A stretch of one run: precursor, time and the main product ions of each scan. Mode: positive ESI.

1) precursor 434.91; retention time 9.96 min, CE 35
- 272.52:138
- 299.12:122
- 340.85:798
- 354.26:67
- 389.82:69
- 391.00:111
- 414.54:67
- 415.93:233
- 416.79:1000
- 417.52:153

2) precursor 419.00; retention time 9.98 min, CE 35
- 305.01:109
- 324.97:170
- 328.89:35
- 330.03:58
- 331.05:36
- 342.41:57
- 374.85:79
- 400.97:1000
- 401.79:38
- 403.03:258

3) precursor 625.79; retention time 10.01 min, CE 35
- 448.19:209
- 510.96:1000
- 511.94:792
- 529.73:479
- 530.77:291
- 531.70:398
- 581.04:399
- 606.97:744
- 607.86:674
- 608.82:318

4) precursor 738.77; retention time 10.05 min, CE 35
- 602.07:467
- 602.88:738
- 606.40:240
- 623.86:1000
- 624.71:476
- 640.98:176
- 643.37:289
- 680.65:202
- 720.53:824
- 721.73:217

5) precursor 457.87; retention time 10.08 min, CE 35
- 158.98:493
- 320.88:83
- 342.11:106
- 343.14:193
- 343.96:82
- 364.06:178
- 438.71:164
- 439.84:1000
- 440.70:169
- 442.94:87

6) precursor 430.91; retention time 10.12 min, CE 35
- 158.98:1000
- 294.80:206
- 317.00:114
- 336.08:40
- 336.86:354
- 341.01:161
- 342.00:407
- 342.88:213
- 412.09:119
- 412.99:214

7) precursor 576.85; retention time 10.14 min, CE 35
- 440.06:470
- 440.92:354
- 461.70:239
- 462.90:687
- 481.06:229
- 482.92:662
- 535.86:264
- 558.00:873
- 558.86:1000
- 559.82:247

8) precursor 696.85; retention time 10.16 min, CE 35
- 538.01:27
- 560.83:1000
- 581.90:49
- 582.89:74
- 600.69:34
- 602.95:63
- 678.09:30
- 678.75:44
- 679.69:79
- 696.65:35

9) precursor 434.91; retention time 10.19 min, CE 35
- 246.93:100
- 320.99:115
- 339.52:184
- 340.90:1000
- 344.31:108
- 393.64:173
- 415.87:554
- 416.91:912
- 417.96:347
- 434.78:164

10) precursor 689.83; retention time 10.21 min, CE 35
- 554.16:213
- 555.04:576
- 559.27:216
- 575.83:708
- 576.86:753
- 594.11:272
- 595.93:330
- 596.79:707
- 672.61:1000
- 673.37:345

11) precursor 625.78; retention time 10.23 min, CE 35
- 489.00:363
- 489.81:297
- 510.86:763
- 511.94:862
- 530.28:277
- 531.55:831
- 582.22:347
- 606.90:1000
- 607.88:756
- 608.64:383

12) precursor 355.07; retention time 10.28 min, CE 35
- 267.00:1000
- 284.92:142
- 337.04:61
- 339.11:49

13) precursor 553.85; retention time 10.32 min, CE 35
- 159.04:350
- 439.03:217
- 439.94:323
- 440.70:261
- 459.99:328
- 467.09:242
- 534.56:652
- 535.42:1000
- 536.43:357
- 553.52:312

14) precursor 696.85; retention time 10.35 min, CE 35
- 527.46:24
- 560.20:139
- 560.94:1000
- 582.30:91
- 582.99:66
- 602.91:110
- 678.46:164
- 679.08:69
- 679.71:42
- 696.81:91

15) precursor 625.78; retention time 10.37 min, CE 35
- 467.74:187
- 488.84:284
- 489.72:389
- 511.18:650
- 531.34:271
- 532.17:179
- 581.00:260
- 606.78:862
- 607.86:1000
- 608.82:461

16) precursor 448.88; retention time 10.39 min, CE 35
- 159.10:196
- 281.09:461
- 313.00:270
- 335.04:621
- 354.94:469
- 385.89:264
- 404.92:389
- 430.25:459
- 431.07:1000
- 431.89:163

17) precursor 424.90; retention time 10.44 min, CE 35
- 159.00:1000
- 311.01:53
- 329.91:23
- 331.07:106
- 364.96:26
- 378.79:26
- 381.14:27
- 389.14:22
- 406.18:128
- 407.07:141

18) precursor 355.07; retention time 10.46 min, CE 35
- 267.05:1000
- 284.99:102
- 336.98:68
- 339.09:43

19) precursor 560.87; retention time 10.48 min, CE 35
- 378.54:122
- 424.94:495
- 446.88:271
- 466.94:724
- 516.43:205
- 541.10:229
- 541.88:686
- 542.91:1000
- 543.81:165
- 560.62:150

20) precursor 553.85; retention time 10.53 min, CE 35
- 159.01:237
- 438.64:205
- 439.83:375
- 442.15:111
- 458.15:119
- 459.94:283
- 509.75:249
- 534.73:318
- 535.82:1000
- 536.76:115

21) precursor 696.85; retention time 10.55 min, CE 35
- 560.33:182
- 560.99:1000
- 582.27:107
- 583.10:74
- 602.71:32
- 677.66:31
- 678.64:128
- 679.29:67
- 679.97:51
- 696.72:36

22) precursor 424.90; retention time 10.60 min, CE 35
- 158.95:1000
- 310.94:86
- 330.92:202
- 339.15:50
- 348.36:20
- 353.07:23
- 380.97:51
- 406.21:149
- 406.97:263
- 407.99:43

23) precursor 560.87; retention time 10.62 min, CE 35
- 158.92:310
- 419.07:202
- 424.24:362
- 424.98:356
- 446.90:213
- 462.26:239
- 466.72:992
- 520.02:209
- 542.12:921
- 543.10:1000

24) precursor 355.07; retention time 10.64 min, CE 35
- 260.87:20
- 266.94:1000
- 285.00:157
- 336.77:83
- 339.09:54

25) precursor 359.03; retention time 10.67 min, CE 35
- 265.05:62
- 268.06:38
- 269.21:71
- 270.13:98
- 288.24:34
- 314.97:53
- 317.93:32
- 327.07:64
- 340.94:1000
- 341.95:52

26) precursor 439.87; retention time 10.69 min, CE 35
- 158.87:1000
- 304.96:39
- 346.90:96
- 361.23:43
- 399.86:44
- 417.02:43
- 421.78:491
- 422.91:654
- 423.99:182
- 439.89:155

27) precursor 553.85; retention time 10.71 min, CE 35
- 158.99:206
- 417.79:411
- 438.80:388
- 439.79:599
- 459.17:355
- 460.01:147
- 492.19:223
- 508.36:238
- 535.13:560
- 535.95:1000

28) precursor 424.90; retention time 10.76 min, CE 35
- 158.96:1000
- 310.85:71
- 329.90:28
- 330.97:144
- 378.97:33
- 381.09:49
- 382.75:29
- 383.83:26
- 405.97:110
- 406.90:223

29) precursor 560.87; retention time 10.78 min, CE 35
- 159.05:199
- 423.62:156
- 424.95:182
- 446.12:224
- 446.95:209
- 466.93:812
- 515.79:171
- 534.50:132
- 542.01:209
- 542.88:1000

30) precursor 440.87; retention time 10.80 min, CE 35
- 158.95:1000
- 305.01:74
- 325.90:64
- 327.07:89
- 346.90:220
- 400.01:66
- 421.82:726
- 422.86:542
- 423.89:221
- 440.66:99

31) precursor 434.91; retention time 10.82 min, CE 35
- 320.16:121
- 340.87:648
- 344.32:87
- 349.08:55
- 390.06:112
- 391.08:68
- 404.33:62
- 406.49:79
- 416.76:1000
- 417.98:154

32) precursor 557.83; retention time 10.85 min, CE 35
- 421.02:307
- 421.89:1000
- 439.70:261
- 443.16:273
- 444.12:298
- 463.69:100
- 512.03:151
- 538.85:254
- 539.86:792
- 541.03:120

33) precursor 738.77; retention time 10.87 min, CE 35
- 601.80:539
- 602.75:590
- 623.93:402
- 624.93:395
- 644.53:421
- 675.06:122
- 684.24:111
- 719.84:275
- 720.74:1000
- 721.73:168

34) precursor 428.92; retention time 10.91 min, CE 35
- 159.03:1000
- 294.93:175
- 316.82:152
- 336.40:93
- 337.05:113
- 341.08:166
- 342.08:287
- 343.09:154
- 412.22:60
- 413.07:182

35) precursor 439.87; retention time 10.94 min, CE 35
- 158.94:1000
- 305.07:96
- 327.08:54
- 347.03:156
- 347.88:44
- 377.15:37
- 421.90:611
- 422.93:724
- 423.90:162
- 439.74:89

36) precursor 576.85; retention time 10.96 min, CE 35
- 439.95:302
- 440.89:414
- 461.84:450
- 462.97:805
- 482.84:283
- 532.93:145
- 557.92:785
- 558.87:1000
- 559.87:189
- 576.65:146

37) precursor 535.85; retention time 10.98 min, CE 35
- 421.36:132
- 422.02:1000
- 439.21:76
- 439.84:242
- 441.77:32
- 517.19:94
- 517.88:161
- 519.13:81
- 520.08:62
- 521.09:43

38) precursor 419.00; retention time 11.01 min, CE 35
- 282.94:33
- 305.00:60
- 324.95:184
- 328.07:21
- 329.93:58
- 330.99:23
- 401.04:1000
- 402.19:36
- 403.16:139
- 418.73:22

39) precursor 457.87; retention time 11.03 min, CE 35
- 159.02:964
- 315.88:135
- 343.97:499
- 363.75:829
- 385.86:222
- 414.90:160
- 438.73:177
- 439.80:1000
- 441.05:354
- 457.87:252

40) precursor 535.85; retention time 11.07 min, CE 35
- 421.32:122
- 421.97:1000
- 439.25:81
- 439.89:385
- 441.03:42
- 517.31:51
- 518.10:158
- 519.05:157
- 520.13:57
- 521.06:43

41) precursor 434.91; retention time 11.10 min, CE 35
- 298.97:170
- 320.20:88
- 321.09:91
- 340.81:1000
- 358.67:80
- 393.86:105
- 415.85:476
- 416.80:819
- 417.72:121
- 434.74:111

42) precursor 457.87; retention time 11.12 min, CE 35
- 158.99:1000
- 343.42:333
- 344.04:280
- 363.93:442
- 397.22:140
- 427.88:138
- 439.00:243
- 439.89:990
- 440.87:241
- 443.05:214

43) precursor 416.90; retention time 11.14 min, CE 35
- 303.00:232
- 322.97:161
- 326.98:296
- 328.08:703
- 329.17:499
- 345.72:49
- 398.18:226
- 399.01:527
- 399.91:1000
- 416.90:107

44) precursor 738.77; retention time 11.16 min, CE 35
- 431.79:260
- 601.88:518
- 603.04:994
- 623.76:689
- 624.84:1000
- 644.85:261
- 693.49:212
- 720.26:733
- 720.94:958
- 722.12:328

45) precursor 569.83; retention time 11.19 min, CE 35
- 432.90:152
- 434.02:220
- 454.81:223
- 455.81:131
- 475.20:184
- 476.08:172
- 550.83:345
- 551.83:1000
- 552.87:178
- 569.72:216

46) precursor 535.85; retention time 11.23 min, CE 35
- 399.98:29
- 421.08:136
- 421.81:1000
- 438.74:39
- 439.80:398
- 440.75:27
- 516.79:78
- 517.80:167
- 519.06:152
- 519.94:42

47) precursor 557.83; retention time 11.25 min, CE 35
- 421.98:1000
- 439.71:204
- 443.11:203
- 444.00:537
- 463.03:147
- 463.84:153
- 538.89:330
- 539.86:678
- 540.73:121
- 557.97:118

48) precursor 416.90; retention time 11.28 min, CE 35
- 281.12:134
- 302.81:301
- 320.84:85
- 323.00:114
- 327.04:325
- 327.98:673
- 328.95:696
- 398.67:745
- 399.96:1000
- 416.54:113

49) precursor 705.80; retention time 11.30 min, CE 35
- 570.14:543
- 570.95:422
- 592.00:360
- 592.88:766
- 599.15:154
- 611.87:322
- 612.88:285
- 665.26:137
- 686.89:150
- 688.79:1000

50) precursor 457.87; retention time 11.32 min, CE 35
- 158.96:504
- 343.31:144
- 343.95:428
- 362.11:127
- 363.35:176
- 364.13:104
- 412.98:95
- 439.71:1000
- 440.68:242
- 457.85:246

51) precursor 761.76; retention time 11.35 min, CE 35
- 603.88:177
- 605.33:173
- 625.00:440
- 625.91:486
- 645.44:193
- 646.89:1000
- 647.96:602
- 742.93:656
- 743.79:906
- 744.71:217

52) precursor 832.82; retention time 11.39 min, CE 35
- 424.69:20
- 560.85:108
- 696.65:1000
- 717.95:66
- 718.78:121
- 738.66:69
- 814.68:93

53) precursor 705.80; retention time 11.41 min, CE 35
- 569.99:423
- 571.03:1000
- 591.21:194
- 592.09:981
- 592.98:519
- 612.93:216
- 660.82:223
- 688.20:501
- 688.91:958
- 689.71:181

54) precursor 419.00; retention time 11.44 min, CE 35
- 305.05:141
- 322.91:53
- 324.94:325
- 328.91:30
- 330.01:89
- 375.00:62
- 400.90:1000
- 401.86:106
- 403.12:271
- 418.74:52

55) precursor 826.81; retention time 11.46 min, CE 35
- 544.99:94
- 689.64:321
- 690.83:1000
- 711.89:304
- 712.80:201
- 726.00:57
- 729.81:92
- 732.84:185
- 808.04:173
- 808.81:177

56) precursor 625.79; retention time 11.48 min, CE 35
- 488.94:494
- 490.04:408
- 510.90:590
- 511.95:588
- 530.86:320
- 531.82:396
- 535.17:194
- 606.86:959
- 607.75:1000
- 608.66:269

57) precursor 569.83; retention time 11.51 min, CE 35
- 432.92:211
- 454.84:273
- 456.01:191
- 473.17:81
- 475.09:179
- 476.04:91
- 551.06:294
- 551.87:1000
- 552.87:99
- 569.73:368

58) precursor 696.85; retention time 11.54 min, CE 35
- 560.95:1000
- 582.27:33
- 582.95:49
- 602.69:36
- 678.81:38
- 696.67:20

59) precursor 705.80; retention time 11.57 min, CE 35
- 569.86:266
- 571.03:651
- 591.99:471
- 592.84:1000
- 610.88:208
- 612.67:533
- 642.72:130
- 688.62:983
- 689.78:186
- 697.54:148

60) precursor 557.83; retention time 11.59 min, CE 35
- 421.31:554
- 422.00:719
- 439.54:557
- 442.87:256
- 443.91:764
- 462.99:286
- 463.88:225
- 539.10:508
- 539.86:1000
- 557.99:196

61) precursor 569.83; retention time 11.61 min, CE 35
- 432.91:278
- 433.95:131
- 454.89:567
- 455.85:217
- 472.69:331
- 474.85:145
- 475.95:177
- 551.09:400
- 551.90:1000
- 552.91:142

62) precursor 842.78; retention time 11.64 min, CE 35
- 560.32:183
- 560.98:1000
- 705.99:446
- 706.88:505
- 727.78:729
- 728.87:688
- 748.65:198
- 824.07:282
- 824.77:623
- 842.88:177

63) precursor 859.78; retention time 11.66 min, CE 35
- 577.00:149
- 722.73:273
- 723.78:193
- 744.81:370
- 745.85:1000
- 763.58:179
- 764.86:89
- 840.87:292
- 841.72:200
- 842.83:191

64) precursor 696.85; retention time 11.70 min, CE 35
- 560.85:1000
- 582.96:71
- 602.86:28
- 678.28:21
- 678.92:51

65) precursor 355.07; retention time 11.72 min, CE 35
- 266.94:1000
- 269.06:25
- 284.93:127
- 336.91:137
- 339.02:38

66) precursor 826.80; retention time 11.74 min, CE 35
- 295.08:48
- 689.55:296
- 690.88:1000
- 708.20:78
- 711.88:155
- 712.93:98
- 730.25:70
- 732.96:160
- 807.75:69
- 808.65:209

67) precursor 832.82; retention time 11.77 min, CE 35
- 425.17:22
- 431.08:29
- 560.92:125
- 696.65:1000
- 717.91:47
- 718.85:85
- 738.86:118
- 813.83:22
- 814.77:67

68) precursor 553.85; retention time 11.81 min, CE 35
- 158.89:108
- 417.97:103
- 439.01:85
- 439.74:73
- 458.97:132
- 459.98:242
- 534.78:262
- 535.75:1000
- 536.60:118
- 553.79:103

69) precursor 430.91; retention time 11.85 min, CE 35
- 158.96:1000
- 294.93:193
- 317.03:58
- 334.65:36
- 336.84:226
- 341.15:35
- 342.12:83
- 343.06:48
- 412.20:54
- 412.98:139

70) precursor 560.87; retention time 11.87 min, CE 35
- 158.98:288
- 424.11:127
- 424.97:636
- 446.12:188
- 447.00:223
- 466.81:914
- 484.51:119
- 541.95:523
- 542.76:1000
- 543.64:134

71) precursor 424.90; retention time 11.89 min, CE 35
- 158.93:1000
- 330.95:186
- 405.88:59
- 406.70:131
- 407.66:30

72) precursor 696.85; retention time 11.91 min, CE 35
- 560.24:92
- 560.84:1000
- 582.91:59
- 602.69:55
- 678.25:21
- 678.89:53
- 696.53:24

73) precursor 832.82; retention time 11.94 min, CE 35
- 424.89:76
- 560.88:144
- 696.32:216
- 696.92:1000
- 718.11:53
- 718.92:76
- 738.25:36
- 738.92:136
- 814.26:60
- 814.87:50

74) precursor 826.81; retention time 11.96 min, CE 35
- 561.02:47
- 689.76:139
- 690.87:1000
- 708.23:102
- 711.90:115
- 712.87:149
- 732.65:189
- 763.73:35
- 807.84:87
- 808.84:249

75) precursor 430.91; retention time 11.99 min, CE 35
- 159.00:1000
- 294.82:198
- 317.00:49
- 336.19:31
- 336.92:266
- 341.08:27
- 342.05:76
- 343.10:35
- 411.82:54
- 412.87:132

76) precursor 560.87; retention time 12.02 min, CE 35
- 158.98:237
- 424.19:120
- 424.91:666
- 445.96:147
- 446.94:353
- 465.90:144
- 466.80:785
- 541.75:348
- 542.69:1000
- 560.75:73

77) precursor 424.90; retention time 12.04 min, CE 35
- 158.92:1000
- 288.83:31
- 328.80:23
- 329.94:28
- 330.94:130
- 406.16:71
- 407.06:185

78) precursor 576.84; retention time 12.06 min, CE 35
- 439.94:317
- 440.86:479
- 462.09:255
- 463.02:373
- 480.91:79
- 482.07:201
- 482.92:455
- 557.87:418
- 558.92:1000
- 559.94:155

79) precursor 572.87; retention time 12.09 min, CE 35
- 301.06:55
- 436.86:397
- 458.51:203
- 459.15:284
- 478.20:67
- 478.90:228
- 553.61:202
- 554.80:1000
- 555.84:161
- 572.67:71

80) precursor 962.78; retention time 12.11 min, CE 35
- 560.95:26
- 691.04:26
- 826.73:1000
- 847.72:29
- 848.73:61
- 868.71:61
- 944.84:39

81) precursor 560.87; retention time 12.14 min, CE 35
- 158.86:109
- 424.32:239
- 425.05:515
- 446.66:207
- 465.90:63
- 466.84:1000
- 524.93:96
- 541.98:218
- 542.90:892
- 560.77:214

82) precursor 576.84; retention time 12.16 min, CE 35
- 440.06:130
- 441.00:274
- 462.97:370
- 481.93:184
- 482.88:835
- 541.09:102
- 557.89:298
- 558.78:1000
- 560.02:111
- 576.82:143

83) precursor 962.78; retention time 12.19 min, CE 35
- 560.96:27
- 826.72:1000
- 848.04:31
- 848.78:37
- 868.85:54
- 944.57:26

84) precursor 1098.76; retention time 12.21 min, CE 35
- 690.87:57
- 826.64:239
- 961.61:34
- 962.64:1000
- 983.94:36
- 984.67:54
- 1004.39:40
- 1012.68:23
- 1080.34:47

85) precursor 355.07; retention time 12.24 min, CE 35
- 260.95:27
- 267.07:1000
- 284.43:28
- 285.05:124
- 336.91:150
- 339.17:46

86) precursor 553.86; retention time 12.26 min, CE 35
- 418.91:295
- 425.03:67
- 440.86:139
- 459.97:108
- 460.94:799
- 478.54:106
- 535.74:329
- 536.75:1000
- 537.77:66
- 554.04:65

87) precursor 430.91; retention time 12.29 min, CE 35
- 158.88:1000
- 294.95:166
- 317.01:58
- 336.86:285
- 341.03:28
- 342.06:57
- 343.08:44
- 411.76:35
- 412.81:144
- 430.85:39

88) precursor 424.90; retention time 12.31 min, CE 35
- 158.96:1000
- 310.43:37
- 330.84:270
- 405.33:23
- 406.07:95
- 406.94:282
- 408.05:30
- 424.89:46

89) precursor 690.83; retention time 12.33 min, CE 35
- 554.00:63
- 554.98:246
- 572.52:71
- 575.96:136
- 576.97:145
- 596.74:1000
- 614.42:79
- 671.89:131
- 672.85:287
- 690.71:43

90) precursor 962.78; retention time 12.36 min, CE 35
- 826.08:77
- 826.72:1000
- 848.82:50
- 868.82:55
- 944.89:50

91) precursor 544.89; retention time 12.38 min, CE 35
- 158.93:163
- 408.95:76
- 429.80:35
- 430.93:223
- 449.90:80
- 450.83:378
- 468.67:96
- 526.75:1000
- 527.82:77
- 544.66:147

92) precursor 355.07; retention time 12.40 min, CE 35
- 260.81:33
- 266.99:1000
- 285.00:104
- 336.93:148
- 339.08:54

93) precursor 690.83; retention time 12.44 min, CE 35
- 553.74:46
- 554.80:279
- 571.24:36
- 576.11:89
- 576.87:130
- 596.76:1000
- 614.29:104
- 614.95:40
- 672.01:102
- 672.83:214

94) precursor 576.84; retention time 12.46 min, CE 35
- 441.12:370
- 462.09:196
- 463.02:349
- 482.01:188
- 482.97:514
- 500.67:118
- 557.79:170
- 558.81:1000
- 559.88:152
- 576.85:214

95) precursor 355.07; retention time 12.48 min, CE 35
- 261.02:30
- 267.04:1000
- 284.85:167
- 336.88:121
- 339.07:39

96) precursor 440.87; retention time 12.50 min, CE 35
- 158.96:511
- 304.95:70
- 325.73:114
- 345.26:63
- 346.16:75
- 347.00:286
- 421.99:786
- 422.89:1000
- 424.07:73
- 440.82:181

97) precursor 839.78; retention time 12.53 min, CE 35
- 430.96:353
- 566.65:150
- 702.70:1000
- 703.87:585
- 724.70:381
- 725.78:610
- 744.99:134
- 745.77:285
- 820.72:433
- 821.72:657

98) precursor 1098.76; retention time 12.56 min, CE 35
- 690.93:46
- 826.78:243
- 962.20:311
- 962.85:1000
- 983.68:73
- 984.73:95
- 1001.79:24
- 1004.52:55
- 1079.83:27
- 1080.72:42

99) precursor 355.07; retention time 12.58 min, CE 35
- 158.96:34
- 244.20:20
- 260.99:48
- 267.09:1000
- 284.89:115
- 335.99:23
- 336.84:130
- 338.97:30
- 354.93:28

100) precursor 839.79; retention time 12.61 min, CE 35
- 430.94:351
- 566.77:239
- 702.80:1000
- 703.82:706
- 724.99:445
- 725.74:595
- 743.61:158
- 745.84:336
- 820.65:524
- 821.77:752

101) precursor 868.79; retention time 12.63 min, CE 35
- 731.76:429
- 732.78:723
- 753.98:451
- 754.88:601
- 772.60:191
- 773.81:208
- 774.82:459
- 832.79:138
- 849.99:637
- 850.82:1000

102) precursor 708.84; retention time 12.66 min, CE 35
- 572.00:188
- 572.85:828
- 593.91:378
- 594.90:432
- 614.33:634
- 615.00:1000
- 632.27:179
- 672.78:98
- 690.72:648
- 708.57:188

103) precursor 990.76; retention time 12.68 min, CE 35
- 560.90:154
- 696.80:463
- 853.82:659
- 854.88:1000
- 875.63:201
- 876.67:769
- 896.59:302
- 954.47:148
- 972.16:343
- 972.89:151

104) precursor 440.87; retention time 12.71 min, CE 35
- 158.91:263
- 304.11:58
- 305.00:60
- 325.83:156
- 326.89:55
- 346.87:181
- 421.04:94
- 421.99:427
- 422.97:1000
- 423.93:44

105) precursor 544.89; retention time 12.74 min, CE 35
- 158.91:229
- 408.99:70
- 430.87:237
- 450.12:48
- 450.93:213
- 451.91:62
- 526.16:222
- 526.87:1000
- 527.84:60
- 545.09:67

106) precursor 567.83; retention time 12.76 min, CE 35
- 430.87:1000
- 431.96:301
- 452.88:340
- 453.90:141
- 472.96:379
- 474.01:189
- 547.95:93
- 548.83:344
- 549.80:642
- 567.65:92

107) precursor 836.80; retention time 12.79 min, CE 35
- 699.89:345
- 700.89:1000
- 721.88:239
- 722.87:448
- 740.82:117
- 742.72:242
- 800.71:95
- 817.75:255
- 818.69:718
- 836.60:122

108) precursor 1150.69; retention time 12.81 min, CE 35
- 748.64:28
- 1013.65:243
- 1014.71:1000
- 1035.69:153
- 1036.57:80
- 1054.88:66
- 1056.63:166
- 1076.50:39
- 1131.53:51
- 1132.49:169

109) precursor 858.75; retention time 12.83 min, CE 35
- 577.11:85
- 721.75:397
- 722.77:647
- 743.69:374
- 744.78:829
- 763.88:115
- 764.82:572
- 839.58:749
- 840.65:1000
- 858.84:117

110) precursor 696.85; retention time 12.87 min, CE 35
- 560.89:1000
- 582.14:22
- 582.97:54
- 602.91:129
- 677.67:32
- 678.79:103

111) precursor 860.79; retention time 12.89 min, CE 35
- 723.90:575
- 724.67:713
- 745.73:643
- 746.81:740
- 764.43:145
- 765.82:135
- 766.80:330
- 841.95:672
- 842.79:1000
- 860.82:148

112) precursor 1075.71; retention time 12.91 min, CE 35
- 826.61:204
- 918.97:216
- 939.77:878
- 940.70:1000
- 961.05:274
- 961.74:468
- 962.56:265
- 982.65:358
- 1057.74:493
- 1058.66:539

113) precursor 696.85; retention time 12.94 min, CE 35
- 560.82:1000
- 582.44:26
- 583.11:43
- 602.61:155
- 678.78:94

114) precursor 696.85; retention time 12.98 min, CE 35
- 560.84:1000
- 582.74:90
- 602.82:174
- 677.95:23
- 678.80:78
- 696.58:24

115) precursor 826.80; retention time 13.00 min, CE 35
- 561.00:64
- 689.95:170
- 690.95:1000
- 708.37:104
- 711.36:84
- 712.53:311
- 732.79:211
- 790.94:53
- 807.94:130
- 808.71:247

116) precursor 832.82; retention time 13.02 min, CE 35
- 425.02:49
- 431.01:24
- 560.84:122
- 696.73:1000
- 717.83:59
- 718.85:123
- 738.65:177
- 813.95:50
- 814.69:124
- 832.60:45

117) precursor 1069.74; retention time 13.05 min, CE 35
- 660.97:193
- 932.25:375
- 932.88:729
- 933.71:1000
- 954.74:416
- 955.58:530
- 974.65:174
- 975.58:498
- 1050.95:364
- 1051.76:474

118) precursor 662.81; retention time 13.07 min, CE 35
- 526.04:175
- 526.92:298
- 547.85:148
- 548.92:268
- 567.35:138
- 568.78:560
- 586.74:136
- 643.79:342
- 644.85:1000
- 662.64:237

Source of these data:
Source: Homo sapiens
Instrument: Thermo LTQ XL
Study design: In-gel proteomic characterization of pooled exercise-induced sweat to deepen coverage of the sweat protein content. Pooled sweat was separated on two SDS-PAGE gels with different loading (peptide-based vs protein-based), and gel slices were analysed.
Preparation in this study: Sweat pooled, frozen, lyophilized; SDS-PAGE in 2 gels (175 ug peptides or 2 ug protein), slices excised, in-gel digested, reversed-phase nanoLC-MS/MS (Easy-Spray PepMap) on LTQ XL.
This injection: treatment: exercise on treadmill; method: gel loaded with 175ug_Peptide; material: sweat; fraction: gel slice 8
Project: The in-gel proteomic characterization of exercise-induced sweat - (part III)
